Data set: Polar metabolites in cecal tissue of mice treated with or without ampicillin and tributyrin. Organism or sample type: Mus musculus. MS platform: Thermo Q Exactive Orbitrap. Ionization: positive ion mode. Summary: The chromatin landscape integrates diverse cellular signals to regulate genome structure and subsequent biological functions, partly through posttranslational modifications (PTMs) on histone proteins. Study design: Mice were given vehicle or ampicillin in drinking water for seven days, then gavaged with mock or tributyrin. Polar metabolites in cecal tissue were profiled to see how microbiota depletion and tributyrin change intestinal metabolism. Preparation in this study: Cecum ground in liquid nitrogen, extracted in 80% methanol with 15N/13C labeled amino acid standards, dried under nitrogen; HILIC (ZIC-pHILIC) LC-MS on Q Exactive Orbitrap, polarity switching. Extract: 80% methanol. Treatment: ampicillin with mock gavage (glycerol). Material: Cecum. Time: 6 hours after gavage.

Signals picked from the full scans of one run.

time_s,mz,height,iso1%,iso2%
805,247.129,1.7e5,-,-
805,285.083,1.3e5,-,-
805,381.079,1.3e5,-,-
805,554.149,4.8e4,21,9
807,107.065,2.7e5,-,-
807,191.103,2.7e5,-,-
807,78.067,2.0e5,-,-
807,58.065,1.5e5,-,-
807,328.186,1.4e5,-,-
807,538.175,1.1e5,20,7
809,56.050,4.3e5,-,-
809,229.118,3.8e5,-,-
809,395.095,2.7e5,-,-
809,160.076,2.7e5,-,-
809,144.982,2.5e5,-,-
809,161.092,1.9e5,-,-
809,241.154,1.6e5,-,-
809,244.191,1.5e5,-,-
809,146.980,1.5e5,-,-
809,257.090,8.5e4,-,-
811,379.121,6.4e5,-,-
811,140.034,5.1e5,-,-
811,194.033,3.8e5,-,-
811,121.062,2.0e5,-,-
811,128.070,1.3e5,-,-
811,70.065,1.0e5,-,-
811,64.016,9.5e4,-,-
811,100.039,9.5e4,-,-
811,97.076,8.2e4,-,-
811,170.092,8.0e4,-,-
811,115.063,6.6e4,-,-
811,192.061,4.5e4,-,-
811,476.198,9.2e4,21,5
811,590.209,8.2e4,25,-
813,95.060,2.2e5,-,-
813,176.092,1.8e5,-,-
813,143.081,1.2e5,-,-
813,180.086,1.0e5,-,-
813,191.110,9.5e4,-,-
813,174.087,8.4e4,-,-
813,115.123,7.0e4,-,-
813,129.138,5.8e4,-,-
813,103.050,5.1e4,-,-
813,446.187,1.1e5,18,-
813,735.253,7.2e4,33,8
815,269.039,3.0e5,-,-
815,367.164,1.1e5,-,-
815,89.079,9.9e4,-,-
815,187.070,9.5e4,-,-
815,200.040,8.2e4,-,-
815,98.984,7.2e4,-,-
815,161.128,5.1e4,-,-
815,534.191,5.0e4,-,-
817,132.102,4.2e5,-,-
817,83.060,3.2e5,-,-
817,160.108,1.8e5,-,-
817,172.116,1.5e5,-,-
817,285.013,1.3e5,-,-
817,122.081,1.2e5,-,-
817,200.066,1.0e5,-,-
817,338.341,8.2e4,-,-
817,147.089,8.0e4,-,-
817,306.995,6.8e4,-,-
817,291.021,5.5e4,-,-
817,115.050,4.5e4,-,-
819,100.075,4.4e5,-,-
819,146.081,1.2e5,-,-
819,199.082,1.2e5,-,-
819,188.128,1.0e5,-,-
819,179.062,7.6e4,-,-
819,135.084,7.4e4,-,-
819,572.196,7.8e4,29,9
820,164.085,3.4e5,-,-
820,58.065,1.1e5,-,-
820,81.044,9.2e4,-,-
820,192.086,8.2e4,-,-
820,173.021,7.4e4,-,-
820,114.055,7.1e4,-,-
820,361.171,6.6e4,-,-
820,323.127,6.2e4,-,-
820,105.110,5.0e4,-,-
820,156.013,4.7e4,-,-
822,174.076,4.5e5,-,-
822,61.040,3.9e5,-,-
822,158.117,9.1e4,-,-
822,216.014,6.8e4,-,-
822,100.050,6.6e4,-,-
822,89.060,6.0e4,-,-
822,101.107,5.0e4,-,-
822,218.102,4.5e4,-,-
822,203.044,4.5e4,-,-
822,143.154,4.4e4,-,-
822,235.092,4.4e4,-,-
822,212.164,4.2e4,-,-
824,112.087,3.3e5,-,-
824,92.016,2.5e5,-,-
824,266.160,2.4e5,-,-
824,191.102,2.1e5,-,-
824,259.092,1.9e5,-,-
824,162.076,1.7e5,-,-
824,99.055,1.4e5,-,-
824,164.091,1.3e5,-,-
824,158.154,8.9e4,-,-
824,286.151,8.6e4,-,-
824,70.065,7.7e4,-,-
824,236.113,7.5e4,-,-
824,116.107,6.6e4,-,-
824,80.948,6.3e4,-,-
824,173.136,5.8e4,-,-
824,234.054,5.1e4,-,-
824,358.106,4.8e4,-,-
824,128.107,4.7e4,-,-
824,93.044,4.5e4,-,-
824,85.028,4.1e4,-,-
824,87.092,4.1e4,-,-
826,365.105,3.9e5,16,-
826,118.079,3.9e5,-,-
826,381.079,2.5e5,-,-
826,304.150,2.1e5,-,-
826,282.118,2.0e5,-,-
826,82.052,1.5e5,-,-
826,240.142,1.2e5,-,-
826,124.039,1.1e5,-,-
826,139.050,9.8e4,-,-
826,226.180,8.2e4,-,-
826,145.097,6.3e4,-,-
826,169.036,6.2e4,-,-
826,185.056,5.7e4,-,-
826,107.070,5.6e4,-,-
826,228.098,5.0e4,-,-
826,196.080,4.3e4,-,-
827,576.193,6.3e4,24,-
828,167.093,5.3e5,-,-
828,204.087,3.0e5,-,-
828,238.092,1.6e5,-,-
828,170.117,1.2e5,-,-
828,117.066,1.1e5,-,-
828,344.090,9.0e4,-,-
828,224.113,8.8e4,-,-
828,192.050,7.4e4,-,-
828,217.129,7.4e4,-,-
828,113.071,7.2e4,-,-
828,111.068,6.1e4,-,-
828,304.161,6.0e4,-,-
828,348.129,5.9e4,-,-
828,225.072,5.4e4,-,-
828,76.076,5.3e4,-,-
828,214.180,5.3e4,-,-
828,264.108,5.2e4,-,-
828,220.081,5.1e4,-,-
828,160.097,4.7e4,-,-
830,111.055,1.9e5,-,-
830,89.071,1.6e5,-,-
830,137.046,1.2e5,-,-
830,328.114,1.2e5,-,-
830,169.986,1.1e5,-,-
830,105.067,9.7e4,-,-
830,298.097,9.6e4,-,-
830,118.122,8.9e4,-,-
830,144.102,8.2e4,-,-
830,277.199,8.0e4,-,-
830,244.118,7.8e4,-,-
830,185.959,7.7e4,-,-
830,256.165,7.5e4,-,-
830,360.062,7.2e4,-,-
830,60.056,7.0e4,-,-
830,234.108,6.9e4,-,-
830,127.039,6.7e4,-,-
830,109.101,6.4e4,-,-
830,187.133,5.8e4,-,-
830,119.118,5.6e4,-,-
830,342.202,5.1e4,-,-
830,170.081,5.0e4,-,-
830,157.170,5.0e4,-,-
830,175.108,4.9e4,-,-
832,266.123,3.7e5,-,-
832,386.165,2.6e5,-,-
832,296.116,2.2e5,-,-
832,184.073,2.0e5,-,-
832,360.150,1.9e5,-,-
832,161.092,1.7e5,-,-
832,374.165,1.3e5,-,-
832,163.978,1.2e5,-,-
832,146.165,1.0e5,-,-
832,264.119,9.9e4,-,-
832,213.094,7.0e4,-,-
832,206.102,6.2e4,-,-
832,166.046,5.5e4,-,-
832,229.129,5.4e4,-,-
832,145.050,4.6e4,-,-
832,149.023,4.1e4,-,-
832,523.048,2.5e5,11,15
832,795.059,8.2e4,20,-
832,811.033,6.1e4,-,-
834,128.070,3.0e5,-,-
834,300.129,2.1e5,-,-
834,332.075,1.5e5,-,-
834,315.158,1.5e5,-,-
834,342.166,1.3e5,-,-
834,173.092,1.2e5,-,-
834,246.079,1.2e5,-,-
834,155.106,1.1e5,-,-
834,70.065,9.8e4,-,-
834,308.091,7.5e4,-,-
834,142.123,6.1e4,-,-
834,215.094,5.7e4,-,-
834,144.065,5.7e4,-,-
834,98.071,5.5e4,-,-
834,773.077,5.4e5,19,30
834,539.022,1.2e5,12,25
834,789.049,6.4e4,22,35
834,648.061,4.3e4,-,-
836,206.152,5.9e5,23,-
836,69.033,4.2e5,-,-
836,58.065,1.3e5,-,-
836,80.049,1.3e5,-,-
836,72.044,1.2e5,-,-
836,117.102,1.1e5,-,-
836,214.099,1.0e5,-,-
836,127.086,1.0e5,-,-
836,68.049,8.4e4,-,-
836,267.127,8.0e4,-,-
836,148.060,6.6e4,-,-
836,478.139,4.8e4,20,-
838,190.118,5.7e5,-,-
838,234.097,5.3e5,-,-
838,100.075,5.1e5,-,-
838,274.092,1.3e5,-,-
838,105.067,1.3e5,-,-
838,276.119,1.1e5,-,-
838,253.121,1.1e5,-,-
838,361.183,6.8e4,-,-
838,81.033,5.3e4,-,-
840,310.113,2.6e5,-,-
840,768.121,8.7e4,55,25
840,688.587,8.1e4,58,-
840,697.101,5.8e4,46,-
841,168.043,2.2e5,-,-
841,58.065,1.4e5,-,-
841,145.108,1.1e5,-,-
841,103.086,9.6e4,-,-
842,482.154,4.9e4,-,-
843,127.019,5.3e5,-,-
843,131.047,2.7e5,-,-
843,101.060,2.2e5,-,-
843,151.096,1.4e5,-,-
843,147.134,1.3e5,-,-
844,759.607,7.0e4,54,14
845,102.091,3.1e5,-,-
845,59.037,1.7e5,-,-
845,145.044,1.3e5,-,-
845,64.969,1.1e5,-,-
845,213.094,9.1e4,-,-
846,751.094,5.0e5,28,28
846,574.094,3.7e5,19,-
846,647.135,1.1e5,20,22
846,518.092,7.8e4,12,19
846,813.602,6.9e4,75,28
847,119.089,3.0e5,-,-
847,85.028,8.1e4,-,-
847,102.066,7.2e4,-,-
847,85.052,6.3e4,-,-
848,522.120,2.4e5,13,11
848,772.149,8.3e4,24,25
849,80.964,1.6e5,-,-
849,358.164,1.2e5,-,-
849,187.075,8.8e4,-,-
849,57.021,7.6e4,-,-
851,189.087,3.2e5,-,-
851,147.135,1.3e5,-,-
851,345.078,9.8e4,-,-
851,140.082,6.8e4,-,-
855,166.086,9.9e4,-,-
855,342.165,7.4e4,-,-
855,119.118,6.4e4,-,-
855,665.286,4.1e4,42,-
857,187.144,2.4e5,-,-
857,89.071,1.1e5,-,-
857,282.118,1.1e5,-,-
857,304.150,8.0e4,-,-
857,350.121,6.1e4,-,-
857,562.118,5.1e4,13,20
859,72.988,3.8e5,-,-
859,150.112,1.5e5,-,-
859,148.097,8.2e4,-,-
859,773.076,6.2e5,20,29
859,539.022,1.2e5,13,27
859,648.063,7.3e4,28,19
859,789.050,6.4e4,36,37
859,664.785,6.1e4,-,-
860,309.129,1.6e5,-,-
860,158.117,9.8e4,-,-
860,398.033,9.7e4,-,-
860,300.191,8.1e4,-,-
860,329.148,8.0e4,-,-
860,409.181,7.5e4,-,-
860,98.071,6.7e4,-,-
860,76.076,5.2e4,-,-
860,103.131,4.3e4,-,-
861,523.048,3.1e5,12,16
861,795.059,8.5e4,19,31
861,633.119,5.4e4,23,22
861,811.032,5.1e4,21,43
861,758.134,5.0e4,-,-
862,101.034,1.2e5,-,-
862,119.058,1.1e5,-,-
862,115.123,8.2e4,-,-
862,201.054,8.2e4,-,-
862,145.108,7.8e4,-,-
862,118.079,7.3e4,-,-
862,107.070,5.0e4,-,-
862,111.074,4.8e4,-,-
863,508.105,8.2e4,12,-
863,490.159,4.9e4,20,-
864,148.004,4.7e5,-,-
864,255.097,3.3e5,12,-
864,117.066,2.0e5,-,-
864,245.113,1.5e5,-,-
864,163.978,1.4e5,-,-
864,169.058,1.4e5,-,-
864,79.043,1.3e5,-,-
864,164.085,9.5e4,-,-
864,231.097,9.4e4,-,-
864,143.081,7.2e4,-,-
864,258.075,7.0e4,-,-
864,175.108,6.5e4,-,-
864,146.165,5.9e4,-,-
864,247.129,5.8e4,-,-
864,185.032,5.6e4,-,-
864,105.066,4.1e4,-,-
866,103.086,1.7e5,-,-
866,157.074,1.6e5,-,-
866,246.079,1.2e5,-,-
866,169.986,1.1e5,-,-
866,117.102,8.0e4,-,-
866,175.071,7.9e4,-,-
866,64.016,6.3e4,-,-
866,70.029,4.7e4,-,-
866,153.033,4.3e4,-,-
868,116.034,3.7e5,-,-
868,171.017,3.5e5,-,-
868,162.076,1.8e5,-,-
868,158.081,9.6e4,-,-
868,185.960,6.4e4,-,-
868,177.024,6.2e4,-,-
870,272.171,1.6e5,-,-
870,136.589,1.6e5,-,-
870,248.113,1.4e5,-,-
870,74.023,1.3e5,-,-
870,134.058,9.8e4,-,-
870,276.166,7.9e4,-,-
870,175.144,6.8e4,-,-
870,140.082,6.4e4,-,-
870,288.119,6.2e4,-,-
870,152.070,5.2e4,-,-
870,189.098,5.1e4,-,-
870,157.061,4.8e4,-,-
870,192.999,4.4e4,-,-
870,477.211,5.5e4,-,-
872,144.982,3.7e5,-,-
872,244.165,2.5e5,-,-
872,233.113,2.2e5,-,-
872,246.156,2.1e5,-,-
872,365.105,1.5e5,-,-
872,132.065,1.2e5,-,-
872,241.154,1.2e5,-,-
872,163.071,1.0e5,-,-
872,116.082,8.9e4,-,-
872,156.102,8.8e4,-,-
872,91.058,5.6e4,-,-
872,102.066,5.1e4,-,-
872,168.077,5.0e4,-,-
872,292.120,4.9e4,-,-
872,329.193,4.7e4,-,-
874,250.051,2.1e5,-,-
874,204.134,1.5e5,-,-
874,253.121,1.2e5,-,-
874,203.102,1.1e5,-,-
874,381.079,7.5e4,-,-
874,138.066,6.4e4,-,-
874,151.061,6.0e4,-,-
874,316.161,4.3e4,-,-
874,811.113,4.2e4,26,-
876,227.114,4.7e5,-,-
876,150.076,3.2e5,-,-
876,238.045,3.2e5,-,-
876,58.065,1.2e5,-,-
876,255.134,9.6e4,-,-
876,235.634,9.4e4,-,-
876,116.107,6.4e4,-,-
876,97.028,5.2e4,-,-
876,291.097,4.6e4,-,-
876,107.070,4.3e4,-,-
876,686.098,3.2e5,24,-
876,702.071,1.1e5,26,22
876,688.113,8.1e4,-,-
876,457.168,7.7e4,18,-
876,564.051,5.3e4,17,-
878,198.089,1.4e5,-,-
878,200.068,1.1e5,-,-
